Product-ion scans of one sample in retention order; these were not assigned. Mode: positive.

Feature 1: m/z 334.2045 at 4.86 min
[175.148,100]
[221.155,92]
[292.229,72]
[274.218,70]
[119.087,64]
[190.123,63]
[203.142,54]
[315.174,52]
[245.128,51]
[272.200,51]
[185.133,47]
[314.177,44]
[95.088,37]
[137.095,37]

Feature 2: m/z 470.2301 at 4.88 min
[345.146,100]
[346.149,26]
[468.309,8]
[187.149,6]
[159.118,5]
[327.137,4]
[180.101,4]
[185.131,4]
[156.076,4]
[158.119,4]
[468.247,4]
[199.147,4]
[423.294,3]
[453.300,3]

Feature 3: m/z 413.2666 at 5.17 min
[413.267,100]
[321.220,7]
[211.148,6]
[339.232,5]
[185.131,5]
[357.246,5]
[159.120,4]
[131.085,4]
[340.239,4]
[227.186,4]
[395.297,3]
[145.101,3]
[147.118,3]
[257.149,3]

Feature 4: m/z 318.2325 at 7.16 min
[147.117,100]
[123.117,77]
[161.133,76]
[121.102,76]
[97.102,68]
[105.070,65]
[135.115,62]
[95.087,58]
[133.101,57]
[109.099,56]
[309.176,54]
[81.073,46]

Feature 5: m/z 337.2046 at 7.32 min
[337.204,100]
[319.195,31]
[320.201,11]

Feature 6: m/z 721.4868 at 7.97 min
[721.486,100]
[407.240,25]
[337.236,23]
[408.243,8]
[363.249,5]
[338.234,4]

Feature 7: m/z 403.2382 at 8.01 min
[188.107,100]
[373.191,93]
[228.137,83]
[403.239,72]
[202.123,45]
[213.114,42]
[174.092,41]
[388.215,41]
[374.198,27]
[387.205,22]
[214.121,20]
[173.084,19]
[359.173,19]
[203.125,18]

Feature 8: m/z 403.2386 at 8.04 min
[188.106,100]
[373.191,82]
[228.139,76]
[403.239,65]
[388.216,47]
[341.179,46]
[202.124,45]
[213.114,44]
[174.090,40]
[374.197,26]
[387.209,26]
[123.045,22]
[173.083,21]
[347.174,21]

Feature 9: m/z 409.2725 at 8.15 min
[113.000,100]
[169.026,65]
[123.045,12]
[297.177,11]
[150.057,7]
[133.032,6]
[104.055,5]
[81.072,5]

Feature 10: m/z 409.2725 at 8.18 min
[113.000,100]
[169.026,60]
[150.057,10]
[133.032,7]
[104.053,7]
[123.047,6]
[147.116,4]

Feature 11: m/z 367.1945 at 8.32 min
[367.195,100]
[209.050,6]
[197.050,4]
[227.062,4]
[249.084,3]

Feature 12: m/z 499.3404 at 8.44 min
[499.340,100]
[372.219,7]
[497.343,2]
[481.327,2]
[155.011,2]
[484.308,2]
[203.180,1]
[497.282,1]
[482.331,1]
[485.318,1]
[121.100,1]
[161.133,1]
[373.224,1]
[133.083,1]

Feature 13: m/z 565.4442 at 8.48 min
[565.444,100]
[293.210,14]
[295.225,11]
[294.213,3]
[296.228,2]
[563.266,1]

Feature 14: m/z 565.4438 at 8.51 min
[565.444,100]
[293.209,15]
[295.225,10]
[294.210,3]
[563.264,2]
[296.224,2]
[562.489,1]
[563.362,1]
[563.492,1]

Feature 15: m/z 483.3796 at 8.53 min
[483.382,100]
[481.365,27]
[453.373,22]
[162.020,11]
[187.039,7]
[454.370,5]
[481.284,5]
[481.258,4]
[480.250,3]
[448.227,3]
[451.355,3]

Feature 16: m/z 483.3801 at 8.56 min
[483.381,100]
[481.367,59]
[453.366,12]
[480.262,6]
[454.384,6]
[162.019,6]
[481.255,6]
[187.039,5]
[448.230,4]
[451.351,4]
[130.053,4]

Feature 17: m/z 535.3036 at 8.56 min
[535.302,100]
[509.290,8]
[497.284,7]
[479.249,5]

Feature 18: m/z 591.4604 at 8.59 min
[591.460,100]
[293.209,13]
[321.240,9]
[322.246,4]
[589.431,3]
[294.216,2]
[453.239,1]

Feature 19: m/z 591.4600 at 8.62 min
[591.460,100]
[293.209,13]
[321.240,11]
[294.211,3]
[322.245,3]

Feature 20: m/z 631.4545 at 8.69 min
[631.458,100]
[361.237,31]
[335.222,29]
[629.445,14]
[319.225,13]
[362.234,8]
[293.206,8]
[336.222,6]
[333.209,5]
[351.218,4]
[628.412,4]
[337.230,4]

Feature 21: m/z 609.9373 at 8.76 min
[303.232,100]
[275.203,46]
[304.235,43]
[607.455,43]
[81.071,37]
[117.090,31]
[147.118,31]

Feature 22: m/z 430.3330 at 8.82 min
[120.082,100]
[166.088,32]
[121.087,15]
[165.089,11]
[113.002,8]
[427.295,7]
[119.086,6]
[311.271,6]
[175.152,5]

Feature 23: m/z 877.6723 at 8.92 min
[877.671,100]
[563.431,6]
[607.451,5]
[280.231,3]
[337.239,3]
[608.453,2]
[564.441,1]
[253.215,1]

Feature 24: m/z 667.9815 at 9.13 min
[233.172,100]
[117.090,66]
[447.296,43]

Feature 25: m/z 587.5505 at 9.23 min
[587.549,100]
[558.004,2]

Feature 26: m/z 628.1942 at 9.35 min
[355.070,100]
[223.064,56]
[299.061,44]
[285.009,38]
[356.071,33]
[359.029,29]
[225.043,25]
[371.100,24]
[357.070,19]
[281.050,16]
[224.064,13]
[300.062,11]
[73.049,9]
[149.046,9]

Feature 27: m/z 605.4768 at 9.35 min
[605.475,100]
[307.225,17]
[321.240,9]
[603.409,4]
[308.230,2]
[322.242,2]
[87.044,1]

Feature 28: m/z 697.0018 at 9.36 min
[117.091,100]
[233.173,29]
[306.279,26]
[695.467,26]
[694.459,24]
[175.133,21]
[693.457,21]
[329.244,19]

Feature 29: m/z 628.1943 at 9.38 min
[355.070,100]
[223.063,53]
[299.062,51]
[356.070,39]
[285.010,36]
[225.043,28]
[359.029,26]
[371.100,20]
[357.068,18]
[281.051,16]
[300.062,13]
[286.009,12]
[429.087,12]
[224.064,12]

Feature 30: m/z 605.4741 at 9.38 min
[605.477,100]
[307.224,19]
[321.239,8]
[603.412,5]
[322.244,4]
[308.232,3]

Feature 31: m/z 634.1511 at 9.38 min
[634.151,100]
[357.069,73]
[358.072,64]
[301.060,48]
[224.065,37]
[356.074,29]
[225.055,25]
[361.030,20]
[373.098,19]
[287.008,19]
[285.010,18]
[223.061,18]
[355.068,17]
[227.039,16]

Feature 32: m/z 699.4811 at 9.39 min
[699.477,100]
[157.103,7]
[175.135,7]
[186.122,5]

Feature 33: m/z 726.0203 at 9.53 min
[175.133,100]
[371.246,73]
[117.090,65]
[487.329,64]
[186.130,63]
[679.447,61]

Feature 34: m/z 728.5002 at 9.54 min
[728.499,100]
[117.091,8]
[175.135,8]
[157.104,5]
[725.487,4]
[505.338,3]
[563.374,3]
[233.176,3]
[186.125,3]

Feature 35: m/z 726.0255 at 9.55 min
[117.090,100]
[175.132,88]
[233.175,64]
[115.075,51]

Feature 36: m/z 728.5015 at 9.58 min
[728.500,100]
[117.092,7]
[233.172,5]
[505.342,5]
[175.133,4]
[87.046,4]

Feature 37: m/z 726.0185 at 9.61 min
[117.091,100]
[233.177,86]
[175.135,42]

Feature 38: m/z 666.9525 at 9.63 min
[87.045,100]
[646.442,32]
[203.128,31]
[664.459,16]
[646.941,15]

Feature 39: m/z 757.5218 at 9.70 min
[757.522,100]
[117.093,11]
[233.177,7]
[175.135,6]
[186.127,6]
[215.146,6]
[99.084,4]

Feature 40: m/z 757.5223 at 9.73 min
[757.519,100]
[117.091,10]
[175.132,9]
[157.099,4]
[447.301,3]
[186.123,3]
[623.427,2]

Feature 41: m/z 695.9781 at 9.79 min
[87.045,100]
[675.448,34]
[203.127,23]
[117.093,18]
[692.462,17]

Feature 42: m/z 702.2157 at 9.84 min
[355.071,100]
[223.065,54]
[299.061,52]
[359.030,41]
[356.071,41]
[698.954,36]
[371.102,30]
[285.007,24]
[429.090,24]
[281.050,18]
[698.449,17]
[341.018,17]
[225.044,17]
[699.465,17]

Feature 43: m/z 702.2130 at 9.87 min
[355.071,100]
[299.063,52]
[698.955,47]
[223.064,47]
[359.026,43]
[356.070,37]
[371.097,30]
[285.012,26]
[698.456,25]
[699.456,24]
[225.040,21]
[357.069,19]
[360.028,18]
[429.091,15]

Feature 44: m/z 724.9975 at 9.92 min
[87.046,100]
[203.126,23]
[417.252,15]
[704.469,13]
[200.123,12]
[722.486,12]
[704.969,10]
[475.296,10]

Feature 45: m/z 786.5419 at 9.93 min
[786.542,100]
[175.134,9]
[117.091,9]
[233.173,6]
[186.125,4]
[505.334,3]
[389.256,3]
[215.147,3]

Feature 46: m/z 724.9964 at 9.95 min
[87.045,100]
[203.126,15]
[704.476,11]
[200.124,11]
[544.707,11]

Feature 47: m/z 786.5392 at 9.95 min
[786.541,100]
[175.132,8]
[117.090,8]
[313.199,4]
[233.173,3]
[331.209,3]
[621.424,3]
[186.124,3]
[538.780,3]
[389.255,3]
[215.143,3]
[447.296,3]
[619.403,3]

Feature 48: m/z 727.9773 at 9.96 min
[727.973,100]
[87.044,28]
[705.473,7]
[726.157,5]
[725.355,5]

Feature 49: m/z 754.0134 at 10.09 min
[87.046,100]
[203.129,56]
[117.092,36]
[733.489,30]
[751.474,22]
[200.124,20]

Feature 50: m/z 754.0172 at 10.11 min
[87.045,100]
[203.129,19]
[204.132,16]
[200.120,13]
[175.134,11]
[649.413,11]
[117.091,9]
[319.213,8]

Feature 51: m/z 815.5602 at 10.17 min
[815.563,100]
[117.091,14]
[175.132,13]
[233.174,6]
[186.123,5]
[313.206,4]
[679.452,3]
[215.146,3]
[479.255,3]
[387.239,3]
[273.187,3]
[99.081,3]

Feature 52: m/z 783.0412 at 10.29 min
[781.185,100]
[87.047,78]
[357.072,50]
[203.125,25]
[175.135,24]
[355.068,23]
[356.066,22]
[300.064,22]
[285.006,21]
[287.006,19]
[358.066,18]
[707.462,18]
[359.063,18]
[779.509,16]

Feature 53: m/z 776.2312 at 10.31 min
[355.070,100]
[299.060,44]
[223.064,36]
[371.101,36]
[356.073,35]
[359.028,27]
[285.009,22]
[429.090,19]
[357.069,16]
[372.103,16]
[360.031,12]
[297.081,12]
[373.093,11]
[430.086,10]

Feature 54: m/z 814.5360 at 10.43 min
[814.537,100]
[87.045,19]
[203.129,11]
[812.573,7]
[200.120,5]
[417.249,4]
[515.334,4]
[115.073,4]
[261.166,3]
[157.121,3]
[812.052,3]

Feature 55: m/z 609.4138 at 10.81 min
[609.413,100]
[107.964,7]
[175.132,7]
[226.949,7]
[117.091,6]

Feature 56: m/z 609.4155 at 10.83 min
[609.411,100]
[117.091,13]
[107.967,6]
[80.950,5]
[313.198,5]
[322.205,5]

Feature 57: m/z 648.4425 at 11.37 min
[648.443,100]
[158.966,11]
[90.977,8]
[226.952,7]
[496.331,7]
[117.091,7]
[621.416,6]
[371.242,5]
[389.248,5]
[563.377,4]
[646.937,4]
[438.789,4]
[157.106,4]
[115.074,4]

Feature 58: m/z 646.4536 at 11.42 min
[87.045,100]
[158.966,89]
[447.295,81]
[563.377,74]
[389.254,71]
[496.330,68]
[107.969,56]
[90.977,55]
[226.950,54]
[175.035,50]
[216.924,49]
[313.197,49]
[371.239,48]
[554.364,48]

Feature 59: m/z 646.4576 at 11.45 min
[226.950,100]
[158.966,57]
[621.419,50]
[351.228,50]
[107.967,47]
[389.253,46]
[505.336,45]
[175.135,42]
[447.292,41]
[117.090,39]
[175.035,39]
[90.977,37]
[87.045,36]
[409.265,34]

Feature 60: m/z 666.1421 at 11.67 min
[226.952,100]
[158.965,59]
[90.976,30]
[87.045,25]
[117.092,17]
[389.252,16]
[175.133,15]
[294.935,13]
[663.449,12]
[136.063,9]
[467.313,9]
[621.407,8]
[203.129,7]

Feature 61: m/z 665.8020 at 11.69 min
[226.951,100]
[158.965,72]
[90.978,34]
[663.444,23]
[117.091,23]
[294.938,19]
[496.334,16]
[621.430,15]
[505.330,14]
[389.249,12]
[324.899,12]
[313.196,11]
[607.382,11]
[186.128,11]

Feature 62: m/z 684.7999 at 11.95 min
[226.949,100]
[117.089,53]
[273.189,41]
[87.044,40]
[200.124,40]
[447.291,40]
[158.964,38]
[682.471,35]

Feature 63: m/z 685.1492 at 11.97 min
[226.952,100]
[158.965,86]
[90.977,57]
[87.046,56]
[243.940,56]
[186.124,53]
[409.772,47]
[175.131,44]
[117.092,43]
[107.965,37]
[157.102,36]
[533.344,34]
[487.331,33]
[554.364,29]

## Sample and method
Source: Mus musculus
Acquired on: maXis
Study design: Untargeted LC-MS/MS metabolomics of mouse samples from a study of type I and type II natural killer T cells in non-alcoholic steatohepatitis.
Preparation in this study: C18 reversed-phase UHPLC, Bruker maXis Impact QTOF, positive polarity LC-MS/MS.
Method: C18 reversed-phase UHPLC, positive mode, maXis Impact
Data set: SEED - Role of type I and type II natural killer T (NKT) cells in NASH (Non-alcoholic steatohepatitis)
